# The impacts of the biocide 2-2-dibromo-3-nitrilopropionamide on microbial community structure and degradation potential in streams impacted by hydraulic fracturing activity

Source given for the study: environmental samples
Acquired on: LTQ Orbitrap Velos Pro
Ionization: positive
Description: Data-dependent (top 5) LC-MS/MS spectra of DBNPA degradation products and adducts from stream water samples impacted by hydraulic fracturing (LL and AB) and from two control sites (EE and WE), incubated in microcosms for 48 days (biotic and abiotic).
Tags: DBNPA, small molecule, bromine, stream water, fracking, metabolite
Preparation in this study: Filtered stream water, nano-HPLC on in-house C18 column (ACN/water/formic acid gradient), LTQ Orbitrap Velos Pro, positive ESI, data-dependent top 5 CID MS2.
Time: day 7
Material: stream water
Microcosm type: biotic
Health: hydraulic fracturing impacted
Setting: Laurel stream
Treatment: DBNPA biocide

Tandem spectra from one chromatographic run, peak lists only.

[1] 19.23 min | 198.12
52.0623 = 3
55.0197 = 3
81.0305 = 3
81.0693 = 3
88.0184 = 3
96.8817 = 3
120.0235 = 11
150.9500 = 3
153.1024 = 4
153.9113 = 4
154.1338 = 8
169.9300 = 100
170.9140 = 15
171.1166 = 3
171.9217 = 7
177.9349 = 5
180.1497 = 10
180.9348 = 7
181.9164 = 4
185.9012 = 7
187.9406 = 9
189.0891 = 3
193.9300 = 16
195.9297 = 5
195.9455 = 23

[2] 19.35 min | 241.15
68.9491 = 2
96.0807 = 4
100.1122 = 5
100.8627 = 2
113.1072 = 2
114.0914 = 13
120.0236 = 9
127.1233 = 2
128.0707 = 4
136.0400 = 2
143.1180 = 10
161.0987 = 2
189.8513 = 2
191.8415 = 2
192.9282 = 2
194.9582 = 4
197.1649 = 3
205.1334 = 10
207.9362 = 3
213.1600 = 3
222.9599 = 11
222.9930 = 22
223.0294 = 3
223.1441 = 100
223.9401 = 3
223.9769 = 12
224.1282 = 39
225.1026 = 2

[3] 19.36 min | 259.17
100.1121 = 18
117.1387 = 5
209.1649 = 100
210.1490 = 15
227.1755 = 52
241.1547 = 1
242.1388 = 3
242.1751 = 5

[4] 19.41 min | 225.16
69.9048 = 2
85.1207 = 3
94.0794 = 4
98.0964 = 84
105.0335 = 8
105.1093 = 3
117.1387 = 4
120.0236 = 15
143.1180 = 9
147.0439 = 8
166.8157 = 3
185.8990 = 3
188.8672 = 3
189.1279 = 3
196.1332 = 22
196.9617 = 5
197.0959 = 4
197.1661 = 5
198.1492 = 8
207.1492 = 100
208.1332 = 50
210.0434 = 3
211.9851 = 4

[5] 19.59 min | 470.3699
209.1649 = 16
210.1489 = 11
226.1913 = 6
227.1756 = 5
228.9731 = 1
244.2020 = 18
325.2958 = 2
336.2281 = 15
337.2121 = 17
343.3068 = 26
354.2389 = 11
417.3222 = 2
435.3331 = 35
452.3595 = 29
452.7831 = 2
453.3438 = 100

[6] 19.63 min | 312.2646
100.1121 = 11
116.8886 = 1
117.1386 = 3
120.0235 = 6
151.8408 = 1
161.1668 = 1
166.1587 = 3
168.1747 = 100
185.2014 = 14
194.0668 = 1
194.0709 = 1
207.8061 = 2
209.1649 = 84
210.1488 = 11
212.1641 = 4
221.8726 = 2
225.2662 = 1
227.1754 = 40
244.2020 = 71
267.1443 = 3
277.1671 = 1
277.2265 = 4
294.2542 = 13
294.9705 = 4
295.2379 = 70
298.7220 = 2

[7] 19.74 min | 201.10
50.9051 = 5
55.9724 = 5
63.0382 = 7
63.0932 = 6
71.0705 = 6
87.0391 = 6
90.0241 = 6
108.0443 = 100
116.8596 = 6
120.0237 = 38
127.1261 = 6
130.9310 = 7
136.0048 = 9
165.8932 = 6
184.0759 = 11
184.1325 = 12

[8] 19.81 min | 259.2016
100.1121 = 17
117.1387 = 5
209.1649 = 100
210.1489 = 14
227.1755 = 54
242.1387 = 1
242.1751 = 5

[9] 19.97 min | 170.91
53.9096 = 21
93.9009 = 17
105.0903 = 19
107.9756 = 20
120.0237 = 100
152.9034 = 36
153.0914 = 32
157.8795 = 20

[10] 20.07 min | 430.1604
120.0237 = 33
129.8391 = 6
133.1532 = 5
135.9951 = 4
149.0945 = 5
149.8892 = 4
162.0274 = 5
171.2186 = 5
177.1784 = 5
208.9532 = 28
210.9505 = 9
233.9330 = 5
314.3423 = 5
318.9222 = 38
319.9258 = 9
320.9195 = 100
331.7967 = 6
342.0182 = 20
343.3063 = 16
344.3121 = 6
365.9733 = 4
384.7635 = 7
385.1038 = 33
385.2066 = 23
411.3316 = 10

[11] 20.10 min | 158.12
52.9287 = 2
53.9203 = 2
61.0561 = 2
62.9086 = 2
67.9132 = 2
72.0132 = 2
73.0112 = 2
96.9609 = 8
106.9919 = 13
113.0598 = 7
114.0914 = 40
114.9710 = 3
116.9763 = 12
120.0236 = 10
140.1070 = 100
140.9530 = 4
141.0486 = 2

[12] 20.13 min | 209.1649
82.0651 = 4
83.0855 = 5
84.0808 = 4
96.0808 = 6
98.0965 = 3
100.1120 = 91
110.0601 = 10
122.0601 = 2
126.0914 = 2
127.0867 = 60
139.0866 = 100
166.1591 = 2
192.1384 = 10
209.1648 = 7

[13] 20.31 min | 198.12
53.0332 = 3
57.0439 = 3
63.0680 = 3
114.1418 = 3
120.0236 = 18
131.9117 = 3
137.8203 = 3
150.9067 = 3
152.9033 = 3
153.1024 = 14
153.9113 = 10
154.0956 = 3
154.1336 = 4
160.9079 = 3
168.1756 = 3
169.9301 = 100
170.9141 = 17
171.9219 = 16
177.9354 = 5
179.9500 = 4
180.1496 = 10
180.9347 = 8
181.9174 = 13
185.9012 = 8
187.9400 = 3
193.9300 = 16
195.9456 = 18

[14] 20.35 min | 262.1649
91.0296 = 4
98.0591 = 4
120.0237 = 21
125.9867 = 3
141.9177 = 4
152.1398 = 4
165.1706 = 4
180.2088 = 4
183.8879 = 4
190.8258 = 4
197.1347 = 4
200.9686 = 4
210.1680 = 7
217.8206 = 4
218.9264 = 5
226.9734 = 5
229.9589 = 4
230.1837 = 5
231.1130 = 7
234.9246 = 4
241.1745 = 4
247.8936 = 8
248.1155 = 100

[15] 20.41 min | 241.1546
96.0809 = 3
100.1120 = 4
102.9520 = 1
113.1075 = 2
114.0914 = 11
117.1386 = 1
120.0235 = 4
128.0707 = 4
133.1219 = 1
135.9128 = 1
143.1179 = 7
181.1458 = 1
194.9384 = 1
194.9583 = 3
195.1490 = 2
197.1646 = 3
199.1440 = 2
205.1336 = 10
207.9358 = 2
213.1594 = 4
222.0069 = 1
222.1599 = 1
222.9595 = 9
222.9930 = 19
223.1441 = 100
223.1802 = 8
223.9770 = 11
224.1282 = 36

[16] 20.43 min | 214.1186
63.0153 = 6
73.9095 = 7
86.0964 = 9
87.0836 = 8
92.9317 = 5
96.9714 = 6
110.9194 = 6
111.8396 = 5
112.9474 = 6
116.9569 = 6
120.0237 = 18
129.1483 = 6
139.8204 = 6
158.0271 = 14
158.9628 = 7
167.8884 = 8
168.9477 = 42
171.8484 = 6
186.0106 = 23
186.9583 = 35
196.1334 = 100

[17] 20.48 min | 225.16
69.8781 = 2
72.9517 = 4
75.8834 = 3
81.8740 = 2
93.1234 = 3
98.0964 = 100
105.0334 = 9
111.1137 = 3
120.0236 = 13
125.9751 = 2
139.1433 = 3
143.1181 = 11
147.0446 = 6
179.9099 = 3
180.1387 = 6
194.8435 = 3
196.1333 = 35
196.9617 = 5
197.0957 = 3
197.1648 = 8
198.1489 = 9
204.7984 = 3
207.1492 = 85
208.1332 = 61
220.9610 = 3

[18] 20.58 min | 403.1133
112.0239 = 2
112.0848 = 2
120.0237 = 11
127.0390 = 2
188.0433 = 3
203.0145 = 2
217.2515 = 2
277.9430 = 3
284.0293 = 3
288.1160 = 3
292.7283 = 3
293.9705 = 3
294.8275 = 2
297.2381 = 3
301.8379 = 3
358.0556 = 100
361.2537 = 3
374.9343 = 3
384.7667 = 10
385.0721 = 3

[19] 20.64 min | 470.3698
120.0238 = 2
182.1547 = 1
209.1647 = 15
210.1490 = 11
226.1917 = 5
227.1754 = 6
244.2021 = 18
325.2963 = 1
336.2280 = 15
337.2121 = 16
343.3068 = 27
354.2391 = 9
417.3224 = 3
435.3333 = 35
452.3595 = 32
453.3437 = 100

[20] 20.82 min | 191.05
50.9270 = 4
50.9549 = 4
57.0627 = 4
65.9980 = 3
66.0340 = 4
67.0960 = 4
68.0936 = 4
70.0026 = 4
93.9479 = 4
98.9764 = 9
116.9872 = 48
119.0028 = 19
120.0236 = 10
123.0432 = 4
126.9720 = 4
129.9586 = 100
144.9821 = 89
145.9899 = 77
146.9977 = 12
147.9691 = 5
148.1800 = 4
152.8035 = 4
162.9566 = 8
162.9928 = 7
164.0000 = 6
175.0490 = 11
175.9639 = 20

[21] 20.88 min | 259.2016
100.1121 = 18
114.0915 = 1
117.1387 = 5
209.1649 = 100
210.1489 = 15
227.1755 = 53
241.1547 = 5
242.1387 = 8
242.1751 = 4

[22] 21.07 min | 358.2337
114.0912 = 1
120.0235 = 1
209.1649 = 6
213.1600 = 1
227.1755 = 4
231.1702 = 3
244.2021 = 4
322.2485 = 4
323.1964 = 50
340.0465 = 2
340.2230 = 100
340.2604 = 7
341.2070 = 56

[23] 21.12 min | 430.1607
120.0239 = 16
151.8563 = 5
208.9531 = 14
210.9505 = 11
227.2225 = 4
228.2072 = 5
230.7588 = 5
235.8513 = 5
259.0457 = 5
262.8951 = 5
266.8786 = 5
275.8886 = 5
287.1341 = 5
318.9224 = 52
319.9256 = 10
320.9192 = 73
331.7956 = 12
342.0183 = 13
343.3059 = 10
351.0609 = 6
368.0775 = 11
382.1952 = 5
384.7665 = 11
385.1030 = 100
385.2067 = 45
386.8384 = 5
413.0786 = 8
424.9904 = 5

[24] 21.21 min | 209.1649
82.0651 = 3
83.0855 = 5
84.0807 = 3
96.0808 = 5
98.0964 = 3
100.1120 = 92
110.0600 = 12
120.0236 = 1
122.0600 = 2
126.0913 = 1
127.0867 = 62
139.0866 = 100
166.1593 = 2
192.1384 = 9
209.1648 = 5

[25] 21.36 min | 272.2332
92.0845 = 1
114.1277 = 20
114.8711 = 1
116.9274 = 2
120.0238 = 6
130.8644 = 1
131.1542 = 3
133.8225 = 1
145.1331 = 2
154.1380 = 1
200.1493 = 1
206.2033 = 1
210.1492 = 5
223.1807 = 12
226.9279 = 7
241.1911 = 5
242.1736 = 2
244.9368 = 2
250.7611 = 2
255.1704 = 100

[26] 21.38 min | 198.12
75.0130 = 3
85.0360 = 4
90.8882 = 4
94.8824 = 3
95.9859 = 4
99.8899 = 3
116.1068 = 7
120.0236 = 18
122.8327 = 3
134.8888 = 4
140.8373 = 3
153.1023 = 15
153.9115 = 11
156.0566 = 3
169.9300 = 100
170.9138 = 20
171.9218 = 10
177.9351 = 8
180.0139 = 4
180.1492 = 13
180.9347 = 11
181.0974 = 6
181.8133 = 3
181.9170 = 7
185.9010 = 9
187.9406 = 6
193.9299 = 25
195.9457 = 22

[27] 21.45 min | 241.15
76.0888 = 1
89.9174 = 1
96.0808 = 3
99.0437 = 1
100.1119 = 4
111.0303 = 1
113.1073 = 3
114.0914 = 12
114.1276 = 2
117.1389 = 1
120.0236 = 4
127.1230 = 2
128.0708 = 3
143.1178 = 8
194.9629 = 2
196.1319 = 1
197.1647 = 2
205.1335 = 8
213.1596 = 3
216.0320 = 1
216.8413 = 1
222.9597 = 7
222.9929 = 9
223.1441 = 100
223.1805 = 39
223.9769 = 7
224.1282 = 36
235.9179 = 1

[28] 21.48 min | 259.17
98.0963 = 1
100.1121 = 19
114.0913 = 4
117.1386 = 5
120.0236 = 2
128.0708 = 1
156.1382 = 1
205.1335 = 1
209.1649 = 100
210.1489 = 16
214.1435 = 2
223.1443 = 3
224.1285 = 1
225.1591 = 1
227.1755 = 50
241.1548 = 13
242.1387 = 20
242.1750 = 4

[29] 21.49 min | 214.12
60.0263 = 5
87.9734 = 5
93.9628 = 5
102.9462 = 5
110.9460 = 5
120.0234 = 18
158.0276 = 7
168.9479 = 28
175.9838 = 5
178.0818 = 4
186.0105 = 14
186.9583 = 28
188.0955 = 5
194.9267 = 5
196.1333 = 100
204.0201 = 5

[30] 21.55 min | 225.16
77.0300 = 2
82.8677 = 3
85.0039 = 3
88.1076 = 3
93.0266 = 3
98.0964 = 100
102.9511 = 3
103.8734 = 2
105.0334 = 7
120.0236 = 9
136.0057 = 3
143.1180 = 18
147.0439 = 6
179.9108 = 4
196.1333 = 31
196.9616 = 4
197.1645 = 3
197.2396 = 3
198.1490 = 8
205.1372 = 2
207.1492 = 94
208.1332 = 59
219.8953 = 3

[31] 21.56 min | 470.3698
188.0162 = 1
193.8281 = 1
209.1650 = 9
210.1488 = 7
210.1685 = 10
211.1523 = 5
226.1924 = 3
227.1752 = 2
227.1945 = 3
228.1789 = 3
240.1267 = 1
244.2020 = 8
245.2055 = 7
284.9384 = 1
336.2288 = 6
337.2308 = 11
338.2155 = 13
343.3072 = 7
344.3104 = 23
354.2371 = 2
355.2422 = 10
412.8929 = 1
418.3264 = 3
436.3366 = 38
452.3681 = 1
452.7802 = 2
453.3627 = 36
454.3469 = 100

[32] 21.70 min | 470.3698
209.1649 = 17
210.1490 = 11
226.1914 = 5
227.1754 = 6
228.1594 = 1
244.2021 = 19
325.2955 = 2
326.2806 = 1
336.2281 = 15
337.2122 = 17
343.3067 = 27
354.2388 = 10
417.3226 = 3
435.3331 = 34
452.3595 = 34
453.3437 = 100

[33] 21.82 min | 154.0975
68.0773 = 3
72.0348 = 3
73.0928 = 3
79.9557 = 3
84.0807 = 23
98.0731 = 3
111.0917 = 32
119.9730 = 3
120.0237 = 12
121.9845 = 2
126.0295 = 3
126.1027 = 10
127.0866 = 12
134.9695 = 3
136.0048 = 3
137.0710 = 100

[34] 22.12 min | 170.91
61.0840 = 31
68.0005 = 30
68.9882 = 31
71.9726 = 37
78.9201 = 23
82.0473 = 29
90.9524 = 26
100.9498 = 30
119.0966 = 31
120.0236 = 100
152.9035 = 58
153.0908 = 38

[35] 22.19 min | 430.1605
120.0236 = 4
161.8432 = 1
201.1665 = 2
208.9538 = 5
210.9508 = 3
253.7965 = 2
272.8146 = 2
275.8009 = 1
318.9223 = 10
319.9241 = 3
320.9193 = 19
331.7948 = 2
342.0177 = 4
342.8529 = 2
343.3075 = 3
357.3623 = 2
367.1963 = 2
368.0761 = 13
373.1549 = 2
384.7654 = 3
385.1031 = 100
385.2066 = 17
394.3840 = 1
399.9778 = 2
401.4181 = 2
411.2983 = 2
412.2854 = 2
413.2878 = 3

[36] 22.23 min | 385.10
120.0235 = 2
209.1655 = 1
227.1753 = 2
244.2022 = 7
258.2175 = 4
337.2120 = 7
354.2388 = 10
366.7552 = 2
366.8006 = 1
367.0928 = 3
367.2329 = 2
367.2704 = 10
367.3055 = 2
368.0766 = 100
368.2129 = 2
368.2542 = 48

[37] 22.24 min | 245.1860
100.0757 = 2
100.1121 = 17
117.1386 = 7
120.0237 = 2
147.0428 = 5
199.9616 = 13
209.1649 = 100
210.1490 = 6
210.1681 = 5
217.9727 = 2
227.1470 = 4
227.1755 = 60
228.1229 = 6
228.1594 = 4
228.1788 = 7

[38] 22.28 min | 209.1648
82.0651 = 3
83.0855 = 5
84.0807 = 4
96.0808 = 5
98.0965 = 3
100.1121 = 94
110.0601 = 10
120.0237 = 1
122.0600 = 2
126.0914 = 1
127.0867 = 62
139.0866 = 100
166.1592 = 2
192.1384 = 8
209.1648 = 4

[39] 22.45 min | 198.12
59.9974 = 4
67.0751 = 3
78.0604 = 4
82.9423 = 3
85.0196 = 4
88.0530 = 3
111.0919 = 10
120.0237 = 18
153.1025 = 14
154.1340 = 8
169.9058 = 4
169.9300 = 100
170.9142 = 11
171.9220 = 14
177.9353 = 6
180.1496 = 11
180.9349 = 5
181.0977 = 4
181.9172 = 12
182.0618 = 4
185.9015 = 9
186.9527 = 4
187.9416 = 8
193.9299 = 22
195.9453 = 17

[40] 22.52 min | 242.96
100.9923 = 3
117.1387 = 2
120.0235 = 5
123.1169 = 3
127.1232 = 6
162.1440 = 3
181.9303 = 25
193.1386 = 27
196.9535 = 100
197.1647 = 4
197.9614 = 25
198.9691 = 10
205.1168 = 3
207.1493 = 9
214.1297 = 3
214.9276 = 4
214.9640 = 11
219.2538 = 2
224.1471 = 9
224.1841 = 13
224.9940 = 5
225.1317 = 4
225.1597 = 45
225.9778 = 9
226.1067 = 3
226.1438 = 88
227.9355 = 27
230.9631 = 3

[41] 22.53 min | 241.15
100.1120 = 2
113.1073 = 2
114.0914 = 7
114.1277 = 7
120.0236 = 2
128.0705 = 1
131.1541 = 2
143.1179 = 5
194.9585 = 2
197.1647 = 2
199.1428 = 1
205.1340 = 5
207.9358 = 1
213.1595 = 2
222.9590 = 5
222.9929 = 9
223.1442 = 50
223.1806 = 100
223.9771 = 4
224.1282 = 17

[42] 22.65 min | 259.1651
68.0512 = 1
84.0038 = 1
98.1282 = 1
100.1121 = 21
114.0915 = 6
117.1387 = 4
120.0236 = 6
128.0709 = 2
180.1387 = 2
195.1193 = 1
209.1649 = 100
210.1490 = 16
214.1440 = 2
219.0216 = 1
222.0595 = 1
227.1755 = 59
241.1547 = 21
242.1387 = 38
242.1594 = 2
242.1756 = 5

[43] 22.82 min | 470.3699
209.1650 = 19
210.1490 = 11
226.1915 = 5
227.1755 = 6
228.1596 = 1
244.2021 = 17
325.2964 = 1
326.2803 = 2
336.2282 = 16
337.2122 = 16
343.3068 = 29
354.2388 = 10
417.3227 = 3
435.3332 = 35
452.3596 = 33
453.3438 = 100

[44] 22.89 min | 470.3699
120.0238 = 3
192.2038 = 1
209.1646 = 8
210.1491 = 6
210.1681 = 9
211.1524 = 5
226.1918 = 3
227.1754 = 3
227.1946 = 2
228.1787 = 4
244.2020 = 9
245.2057 = 7
289.8023 = 1
328.1064 = 1
336.2284 = 3
337.2144 = 6
337.2316 = 11
338.2153 = 12
343.3062 = 8
344.3102 = 17
354.2388 = 3
355.2420 = 9
382.7757 = 2
418.3261 = 2
436.3363 = 35
452.7812 = 3
453.3628 = 34
454.3469 = 100

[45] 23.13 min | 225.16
71.0934 = 3
73.9774 = 3
96.9679 = 4
98.0964 = 87
105.0335 = 9
117.9548 = 3
120.0236 = 6
122.0975 = 3
128.1027 = 3
143.1180 = 16
147.0441 = 10
147.9920 = 4
152.0813 = 3
179.9087 = 3
185.2187 = 4
196.1332 = 34
197.1647 = 5
198.1487 = 6
207.1493 = 100
208.1332 = 45
215.1768 = 4

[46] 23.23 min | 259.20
98.0961 = 2
100.1120 = 17
114.0914 = 7
117.1386 = 4
120.0237 = 4
128.0705 = 3
209.1649 = 100
210.1489 = 14
214.1443 = 3
223.1443 = 3
224.1285 = 2
227.1755 = 53
240.8785 = 1
241.1547 = 20
241.8957 = 1
242.1387 = 33
242.1588 = 2
242.1751 = 4

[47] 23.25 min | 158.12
57.0041 = 3
73.9182 = 2
82.8691 = 2
96.9611 = 6
100.0720 = 3
106.9919 = 8
107.9713 = 3
113.0599 = 8
114.0913 = 35
116.9762 = 7
120.0235 = 12
140.1070 = 100
140.9525 = 4

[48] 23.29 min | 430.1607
120.0236 = 12
160.0240 = 2
160.0285 = 2
204.0161 = 3
205.8096 = 3
208.9532 = 18
210.9505 = 4
235.8577 = 3
244.0676 = 3
244.0746 = 2
301.9660 = 3
312.2660 = 3
318.9221 = 26
319.9251 = 5
320.9191 = 57
331.7985 = 5
342.0182 = 6
351.1292 = 3
368.0773 = 11
384.7666 = 5
385.1031 = 100
385.2076 = 12
422.8359 = 3

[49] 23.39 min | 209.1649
82.0651 = 4
83.0855 = 6
84.0807 = 5
96.0808 = 6
98.0964 = 3
100.1120 = 100
110.0600 = 13
122.0601 = 2
126.0912 = 2
127.0866 = 66
139.0866 = 100
166.1592 = 2
191.1544 = 1
192.1384 = 9
209.1649 = 5

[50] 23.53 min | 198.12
63.8938 = 3
83.9490 = 3
88.0065 = 4
88.0370 = 3
101.0193 = 3
107.8524 = 3
111.0917 = 12
112.0253 = 3
116.1073 = 4
119.9515 = 4
120.0233 = 9
144.8142 = 3
153.1022 = 6
153.1167 = 3
153.9113 = 7
154.1340 = 13
166.2110 = 4
169.9301 = 100
170.9141 = 12
171.9221 = 12
177.9354 = 7
180.1496 = 24
180.8879 = 3
180.9343 = 5
181.9174 = 11
185.9012 = 7
193.9301 = 18
195.9461 = 18

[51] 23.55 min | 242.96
100.1119 = 4
117.1385 = 3
120.0237 = 6
123.1166 = 4
127.1232 = 8
181.9301 = 26
193.1385 = 19
196.9535 = 100
197.1648 = 3
197.9014 = 3
197.9613 = 20
198.9693 = 9
199.9396 = 3
207.1492 = 10
208.1341 = 3
214.9639 = 14
215.1521 = 5
224.1279 = 4
224.1469 = 6
224.1852 = 4
224.9934 = 4
225.1321 = 5
225.1597 = 37
225.9774 = 7
226.1069 = 4
226.1438 = 81
227.9355 = 27
233.1153 = 2
